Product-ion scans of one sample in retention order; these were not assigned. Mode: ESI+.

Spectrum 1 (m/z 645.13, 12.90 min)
	85.19	83
	87.13	86
	89.15	999
	90.15	41
	117.21	57
	133.22	686
	134.22	47
	173.54	67
	173.55	47
	177.29	253
	221.36	77
	257.50	99
	301.57	64
	459.74	346
	460.74	86
	628.09	312
	629.10	123
	645.13	593

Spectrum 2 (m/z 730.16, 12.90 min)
	95.18	13
	109.21	10
	146.85	12
	185.23	9
	255.37	24
	295.39	20
	313.58	40
	411.61	14
	420.21	9
	429.64	12
	473.67	37
	474.67	9
	486.83	12
	497.80	138
	498.81	57
	533.85	15
	647.71	8
	668.10	47
	669.11	16
	670.09	16
	694.11	10
	730.16	999

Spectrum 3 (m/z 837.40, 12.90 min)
	173.55	223
	229.37	87
	267.42	192
	273.46	115
	291.48	130
	313.58	999
	314.59	390
	365.56	89
	365.59	87
	467.84	149
	468.84	99
	495.78	92
	505.89	137
	506.89	116
	507.91	182
	508.91	190
	604.06	213
	605.06	261
	622.09	177
	623.09	220
	784.30	60
	785.31	103

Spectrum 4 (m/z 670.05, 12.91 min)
	81.15	14
	85.11	9
	91.13	9
	95.18	14
	97.12	9
	109.14	6
	173.54	31
	173.55	20
	185.22	6
	195.26	22
	197.27	13
	229.21	6
	311.57	12
	313.58	25
	314.59	12
	415.57	34
	473.77	14
	495.78	146
	496.79	33
	497.80	98
	498.80	30
	670.05	999

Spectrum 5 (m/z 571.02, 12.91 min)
	89.15	926
	109.21	150
	127.24	82
	130.22	82
	133.22	856
	134.22	70
	173.54	152
	173.55	84
	177.29	266
	191.33	93
	209.36	251
	277.49	82
	283.46	68
	309.55	90
	371.60	999
	372.60	254
	553.98	150
	554.99	71
	571.02	327

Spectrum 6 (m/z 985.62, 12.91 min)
	109.21	46
	173.54	370
	173.55	54
	229.37	172
	269.44	138
	270.45	50
	277.49	115
	313.58	999
	314.59	444
	351.60	98
	369.63	50
	467.84	229
	468.84	224
	507.91	552
	508.91	531
	590.07	202
	591.07	263
	608.10	130
	609.10	149
	660.02	57
	758.15	41

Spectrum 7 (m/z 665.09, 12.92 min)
	81.15	61
	137.20	191
	155.22	125
	173.25	88
	229.33	259
	231.35	92
	311.57	320
	312.57	73
	313.58	532
	314.59	98
	467.80	999
	468.81	310
	495.78	125
	665.06	735
	665.12	57

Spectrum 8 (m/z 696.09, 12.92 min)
	81.15	29
	95.18	18
	109.21	20
	137.20	45
	137.23	19
	147.26	20
	169.25	22
	173.54	110
	173.55	25
	225.33	17
	309.55	22
	311.57	17
	311.60	25
	313.58	322
	314.59	26
	443.63	77
	493.77	150
	494.77	41
	496.82	34
	499.86	31
	499.90	31
	696.09	999

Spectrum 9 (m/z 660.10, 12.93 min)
	89.15	529
	95.18	103
	124.24	117
	133.22	481
	134.22	142
	152.26	99
	170.29	200
	173.54	340
	177.29	158
	226.37	792
	284.58	176
	311.57	999
	312.57	118
	313.58	124
	459.74	166
	460.74	342
	460.78	95
	462.82	541
	463.82	161
	466.92	133
	660.11	90
	660.17	358

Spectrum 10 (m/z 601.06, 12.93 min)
	85.19	108
	87.13	66
	89.15	999
	117.21	43
	130.21	92
	133.22	789
	173.54	112
	177.29	276
	221.36	54
	257.50	68
	283.46	47
	301.57	62
	371.60	51
	415.67	420
	416.67	89
	584.02	380
	585.03	178
	601.06	536

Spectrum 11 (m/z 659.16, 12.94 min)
	85.19	45
	87.13	84
	89.15	965
	133.22	999
	134.22	54
	170.29	46
	173.54	149
	177.29	336
	221.36	79
	226.37	124
	311.57	199
	313.58	49
	415.67	48
	459.74	833
	460.74	236
	462.82	140
	642.12	104
	643.12	41
	659.16	535

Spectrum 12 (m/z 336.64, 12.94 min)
	71.16	103
	81.15	45
	85.19	83
	89.15	751
	95.18	41
	107.18	44
	133.22	159
	151.25	999
	152.25	53
	319.60	59

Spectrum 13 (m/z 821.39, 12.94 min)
	109.21	117
	173.55	190
	229.37	229
	269.44	178
	277.49	98
	311.57	999
	312.57	360
	313.58	436
	314.59	105
	351.60	112
	465.82	388
	466.82	222
	495.78	87
	505.89	373
	506.90	269
	588.05	256
	589.05	251
	592.09	121
	593.09	107
	606.08	227
	607.08	181
	821.31	87

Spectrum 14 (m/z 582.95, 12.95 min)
	81.15	118
	95.18	133
	97.20	156
	125.22	305
	173.55	111
	189.30	108
	203.33	284
	227.35	238
	235.44	134
	259.41	762
	260.42	120
	282.56	134
	309.55	120
	345.56	129
	363.59	830
	364.59	215
	493.84	176
	529.86	133
	530.86	66
	547.88	999
	548.89	494
	582.94	294

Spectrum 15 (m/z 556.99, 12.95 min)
	85.19	150
	87.13	55
	89.15	999
	117.21	65
	130.22	93
	133.22	744
	134.22	54
	173.55	45
	177.29	250
	221.36	47
	257.50	95
	301.57	72
	371.60	331
	372.60	66
	539.95	461
	540.96	241
	556.99	301

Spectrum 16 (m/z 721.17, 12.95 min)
	83.17	51
	95.18	53
	107.19	51
	109.21	58
	121.22	94
	149.24	73
	167.27	316
	173.55	218
	195.30	127
	213.32	96
	269.41	438
	270.41	57
	287.44	381
	288.44	69
	313.59	999
	314.59	327
	497.90	53
	507.87	80
	508.88	67
	525.90	847
	526.91	423
	562.01	151

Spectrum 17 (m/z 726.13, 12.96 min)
	95.18	140
	109.67	101
	121.22	100
	133.11	97
	134.58	91
	143.35	104
	153.19	116
	157.09	100
	173.28	98
	173.54	999
	210.33	105
	216.53	102
	313.58	282
	332.80	91
	350.59	93
	490.47	94
	497.80	577
	498.81	169
	509.77	103
	565.98	180
	566.99	94
	699.84	98

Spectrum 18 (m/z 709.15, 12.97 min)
	81.15	50
	83.17	59
	85.19	58
	109.21	100
	125.22	98
	155.26	137
	173.29	75
	173.54	85
	173.55	264
	173.56	49
	229.37	74
	257.39	87
	259.41	100
	275.42	519
	313.59	999
	439.78	84
	495.79	73
	495.86	104
	511.87	49
	512.88	374
	513.89	680
	674.10	55

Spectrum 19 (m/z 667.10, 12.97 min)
	83.17	103
	95.18	41
	111.19	52
	157.24	118
	173.54	46
	175.27	181
	213.32	523
	214.33	56
	231.35	635
	232.36	71
	313.58	999
	314.59	230
	469.82	904
	470.82	296

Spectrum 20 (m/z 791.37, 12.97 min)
	87.13	99
	89.15	715
	133.22	999
	134.22	54
	173.54	223
	173.55	85
	177.29	367
	221.36	123
	309.50	51
	311.57	57
	313.58	203
	314.59	87
	317.52	60
	431.72	99
	432.72	96
	497.80	296
	535.82	76
	547.87	55
	591.94	715
	592.95	349
	594.99	72
	791.37	597

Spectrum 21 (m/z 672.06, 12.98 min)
	81.15	41
	85.11	41
	89.15	227
	91.13	51
	95.18	47
	109.21	41
	133.22	230
	177.29	79
	197.27	47
	255.48	99
	313.58	89
	314.59	98
	415.57	201
	416.57	220
	459.73	172
	460.74	51
	483.85	60
	497.80	343
	498.81	999
	499.81	138
	510.85	57

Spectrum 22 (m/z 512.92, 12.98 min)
	71.16	151
	85.19	141
	89.15	999
	97.20	47
	117.21	50
	130.22	91
	133.22	810
	134.22	58
	177.29	239
	183.28	49
	221.36	47
	257.50	107
	283.46	54
	301.57	72
	327.53	533
	328.53	105
	495.88	628
	496.89	266
	512.92	242

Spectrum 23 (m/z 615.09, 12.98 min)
	87.13	57
	89.15	999
	133.22	891
	134.22	44
	173.54	74
	177.29	280
	221.36	54
	327.53	53
	371.60	51
	415.67	982
	416.67	215
	598.05	96
	615.09	508

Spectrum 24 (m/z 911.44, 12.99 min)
	95.18	45
	109.14	43
	133.23	43
	161.26	109
	179.28	41
	189.28	146
	207.31	117
	225.34	312
	226.34	70
	281.42	294
	282.42	105
	313.48	187
	313.58	999
	314.48	59
	314.59	431
	519.88	646
	520.89	629
	537.91	282
	538.92	246
	551.94	347
	552.95	402

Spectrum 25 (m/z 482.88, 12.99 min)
	89.15	662
	130.22	71
	133.22	523
	173.54	41
	177.29	169
	283.46	999
	284.46	171
	465.84	95
	482.88	73

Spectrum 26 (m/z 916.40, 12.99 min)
	101.82	27
	101.93	50
	101.94	48
	173.54	215
	173.55	46
	191.05	26
	266.26	27
	313.58	162
	314.59	26
	405.54	31
	497.69	46
	497.76	28
	497.80	88
	659.91	68
	660.01	255
	660.92	43
	661.02	174
	754.19	65
	755.20	47
	916.40	999
	916.49	52
	916.61	25

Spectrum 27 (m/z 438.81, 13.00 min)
	89.15	544
	133.22	442
	151.25	42
	177.29	81
	195.32	44
	239.39	999
	240.39	82
	421.77	107

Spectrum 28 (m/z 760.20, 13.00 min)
	89.15	43
	133.22	42
	173.54	102
	173.55	79
	239.33	18
	250.36	18
	285.41	22
	311.57	35
	313.58	118
	314.59	30
	324.47	29
	368.54	18
	399.42	20
	497.80	125
	503.71	48
	547.88	66
	562.93	45
	563.06	18
	563.94	23
	564.03	45
	752.86	21
	760.21	999

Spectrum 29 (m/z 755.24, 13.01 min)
	121.22	80
	149.24	118
	167.27	133
	173.54	729
	195.29	75
	209.32	175
	227.35	82
	254.99	70
	262.80	65
	266.18	65
	298.88	101
	313.58	845
	314.59	252
	319.49	499
	320.50	78
	347.34	79
	397.56	70
	438.45	73
	497.80	183
	557.96	999
	558.96	475
	755.21	372

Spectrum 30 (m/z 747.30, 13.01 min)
	87.13	109
	89.15	999
	90.15	44
	130.22	92
	131.20	62
	133.22	899
	134.22	62
	173.54	92
	177.29	311
	221.36	59
	283.46	45
	547.88	753
	548.88	260
	747.30	584

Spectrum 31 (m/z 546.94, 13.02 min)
	95.18	83
	97.20	117
	107.19	74
	109.21	74
	125.22	209
	171.27	88
	173.54	99
	189.30	96
	203.33	182
	217.41	72
	227.35	267
	259.41	752
	260.42	131
	271.50	201
	327.58	611
	328.58	210
	511.87	999
	512.87	520
	546.89	45

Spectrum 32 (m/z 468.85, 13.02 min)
	71.16	150
	85.19	121
	89.15	999
	130.22	85
	133.22	661
	177.29	219
	195.32	46
	239.39	64
	257.50	92
	283.46	711
	284.46	91
	301.57	43
	451.81	699
	452.82	205
	468.85	102

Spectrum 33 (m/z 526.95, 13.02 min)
	89.15	719
	133.22	711
	134.22	53
	177.29	188
	221.36	43
	283.46	42
	327.53	999
	328.53	201
	509.91	49
	526.95	145

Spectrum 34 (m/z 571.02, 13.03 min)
	87.13	45
	89.15	944
	133.22	849
	134.22	58
	177.29	257
	221.36	51
	283.46	61
	327.53	48
	371.60	999
	372.60	225
	553.98	98
	554.98	52
	571.02	322

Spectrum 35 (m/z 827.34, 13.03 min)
	95.18	55
	109.21	161
	173.29	78
	173.54	71
	173.55	86
	229.37	742
	230.37	129
	313.58	945
	314.59	359
	467.84	999
	468.84	596
	827.36	618

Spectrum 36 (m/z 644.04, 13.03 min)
	81.15	51
	87.13	88
	89.15	999
	99.08	48
	109.21	59
	130.22	59
	133.22	911
	134.22	64
	173.54	232
	173.55	47
	175.27	57
	177.29	286
	313.58	73
	314.59	55
	387.55	178
	388.55	212
	459.74	629
	460.74	180
	497.80	165
	498.81	583
	499.81	71
	628.09	74

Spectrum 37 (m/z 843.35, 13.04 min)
	157.24	41
	173.54	58
	175.27	48
	189.30	105
	213.32	56
	245.38	410
	246.39	83
	313.58	999
	314.59	370
	483.85	538
	484.85	393
	843.37	150

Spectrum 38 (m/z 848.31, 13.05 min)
	94.37	30
	173.54	96
	173.55	24
	311.57	64
	312.57	35
	313.58	104
	347.44	21
	405.54	43
	429.60	31
	497.80	58
	498.81	34
	591.81	75
	592.82	42
	623.12	28
	634.07	23
	652.09	74
	660.02	198
	661.02	156
	686.09	49
	687.10	44
	742.17	56
	848.31	999

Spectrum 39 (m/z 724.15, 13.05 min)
	95.18	52
	109.21	60
	114.40	51
	123.24	42
	133.23	43
	146.85	49
	169.29	51
	173.54	51
	184.26	43
	187.32	44
	243.40	56
	289.45	346
	313.59	950
	314.10	44
	314.59	65
	495.79	86
	497.81	42
	527.92	372
	633.61	46
	667.13	40
	680.12	44
	724.15	999

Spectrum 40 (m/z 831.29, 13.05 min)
	97.20	89
	121.22	60
	161.23	139
	173.54	211
	235.34	999
	236.35	193
	311.57	822
	312.57	303
	313.58	185
	471.79	799
	472.79	575
	489.82	51
	497.80	72
	575.80	49
	605.09	46
	634.06	83
	653.13	93
	660.01	131
	670.08	58
	794.33	99
	795.34	100
	831.34	111

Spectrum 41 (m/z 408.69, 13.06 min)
	69.14	171
	71.16	210
	85.19	93
	89.15	722
	90.15	76
	107.18	61
	133.22	400
	134.22	80
	149.17	999
	150.18	477
	151.25	52
	163.26	61
	167.20	86
	168.20	41
	173.54	48
	177.29	69
	195.32	989
	196.32	83
	240.39	52
	363.67	77
	408.75	89
	408.77	51

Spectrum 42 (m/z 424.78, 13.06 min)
	71.16	190
	85.19	125
	86.19	46
	89.15	846
	90.15	181
	130.22	85
	133.22	475
	134.22	172
	151.25	40
	173.54	55
	177.29	105
	178.29	47
	239.39	349
	240.39	306
	258.51	64
	408.74	999
	409.75	115

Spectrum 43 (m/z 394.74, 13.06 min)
	71.16	74
	85.19	57
	89.15	550
	107.18	43
	133.22	308
	151.25	58
	173.54	45
	177.29	69
	195.32	999
	196.32	78
	363.67	58
	377.70	116

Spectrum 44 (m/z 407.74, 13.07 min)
	69.14	181
	71.16	240
	85.19	99
	89.15	648
	111.23	72
	129.26	42
	133.22	365
	149.17	999
	150.18	86
	151.25	41
	167.20	95
	177.29	79
	195.32	350
	239.39	150
	363.67	59
	407.74	70

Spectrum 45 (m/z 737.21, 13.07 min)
	121.22	62
	139.25	43
	163.27	57
	227.35	62
	245.38	249
	301.46	449
	302.47	79
	313.58	999
	314.59	233
	539.93	637
	540.93	301

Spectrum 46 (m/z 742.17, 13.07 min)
	173.54	13
	267.39	58
	313.59	13
	485.68	53
	486.69	13
	497.81	145
	498.81	47
	579.97	6
	742.03	9
	742.06	16
	742.10	14
	742.18	999

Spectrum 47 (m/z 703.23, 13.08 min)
	87.13	114
	89.15	999
	90.15	153
	133.22	912
	134.22	166
	177.29	225
	178.29	71
	221.36	43
	284.58	108
	481.83	63
	496.93	43
	503.81	294
	504.81	513
	505.82	137
	511.00	245
	529.03	162
	687.21	44

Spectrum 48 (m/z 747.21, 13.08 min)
	87.13	96
	89.15	999
	130.22	93
	133.22	934
	173.55	92
	177.29	297
	189.28	69
	221.36	52
	225.34	172
	281.42	179
	311.57	527
	312.57	122
	313.47	92
	517.87	337
	518.87	175
	535.89	137
	536.90	69
	547.88	753
	548.88	175
	549.92	202
	550.93	102
	747.30	670

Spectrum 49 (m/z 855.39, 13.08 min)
	147.26	44
	165.29	56
	173.55	170
	239.40	104
	313.58	999
	314.59	442
	477.87	64
	497.80	59
	855.38	44

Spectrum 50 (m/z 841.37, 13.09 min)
	93.59	55
	93.60	64
	123.24	108
	146.85	49
	146.85	44
	169.29	42
	173.54	94
	187.32	128
	243.40	659
	244.40	133
	313.58	999
	314.59	391
	315.29	41
	367.57	147
	481.87	659
	482.87	504
	495.78	43
	497.80	234
	585.87	71
	607.93	41
	700.69	51
	841.36	315

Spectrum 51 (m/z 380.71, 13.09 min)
	71.16	257
	85.19	183
	89.15	999
	107.18	64
	130.22	110
	133.22	502
	151.25	77
	177.29	146
	195.32	675
	196.32	56
	257.50	62
	363.67	948
	364.68	219

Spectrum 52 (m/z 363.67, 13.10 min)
	71.16	240
	85.19	172
	89.15	999
	107.18	61
	130.22	45
	133.22	371
	151.25	124
	173.54	61
	177.29	70
	195.32	332
	363.67	143

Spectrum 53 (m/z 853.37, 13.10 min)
	121.22	94
	146.84	88
	146.85	125
	146.86	97
	153.28	105
	173.54	185
	191.37	96
	255.41	223
	259.33	83
	311.57	125
	313.58	999
	314.59	259
	354.09	86
	379.55	103
	493.88	828
	494.88	614
	495.78	127
	497.80	141
	510.93	103
	556.97	93
	639.05	226
	853.36	251

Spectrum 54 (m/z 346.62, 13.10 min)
	300.57	684
	301.57	125
	310.56	106
	328.59	679
	329.59	128
	346.62	999

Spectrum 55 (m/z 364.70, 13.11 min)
	71.16	203
	72.16	66
	73.10	44
	85.19	130
	89.15	999
	90.15	190
	107.18	83
	133.22	314
	134.22	110
	139.15	49
	146.85	49
	147.21	49
	151.25	597
	177.29	67
	185.34	364
	195.32	184
	196.32	130
	319.60	98
	319.65	161
	347.67	173
	364.67	168
	364.70	76

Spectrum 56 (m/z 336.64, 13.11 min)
	71.16	295
	85.19	207
	89.15	999
	107.18	54
	130.22	105
	133.22	283
	151.25	841
	152.25	43
	319.60	467
	320.61	90

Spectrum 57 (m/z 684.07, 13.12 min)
	173.54	13
	209.29	35
	427.58	24
	429.60	17
	495.78	47
	496.79	16
	497.80	123
	498.81	42
	521.86	10
	684.08	999
	684.21	6

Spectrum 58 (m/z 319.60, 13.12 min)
	71.16	325
	85.19	171
	89.15	999
	133.22	190
	151.25	386
	279.37	49

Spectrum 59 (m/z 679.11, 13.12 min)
	81.15	47
	95.18	58
	123.20	153
	141.23	51
	151.23	63
	187.28	104
	189.30	50
	243.36	342
	244.37	41
	245.38	185
	311.57	429
	312.57	91
	313.58	351
	314.59	75
	481.83	999
	482.83	372

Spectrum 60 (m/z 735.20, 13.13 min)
	95.18	61
	109.14	48
	109.21	58
	133.23	54
	161.26	112
	173.54	138
	179.28	53
	189.28	135
	207.31	47
	225.34	277
	281.42	317
	299.45	317
	300.45	73
	313.58	999
	314.59	212
	519.88	381
	520.89	147
	537.91	609
	538.92	273

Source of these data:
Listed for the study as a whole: Synechococcus, environmental samples
Acquired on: Orbitrap ID-X
Study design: Interlaboratory comparison of LC-MS analysis of marine dissolved organic matter and algal extracts. Samples include algal extracts (A), a mixture (M), and dilutions/mixtures thereof, with blanks and QC mixes measured in triplicate in positive mode.
Preparation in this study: Solid-phase extraction (PPL) of marine DOM and algal extracts; LC-MS/MS on Orbitrap ID-X, positive mode, data-dependent MS2.
Method: Orbitrap ID-X, positive mode, MS2
Extract: PPL solid-phase extraction
Material: algal extract
Project: DOM Interlab-LCMS 2021 - lab13
Tags: DOM, Interlab study
Repository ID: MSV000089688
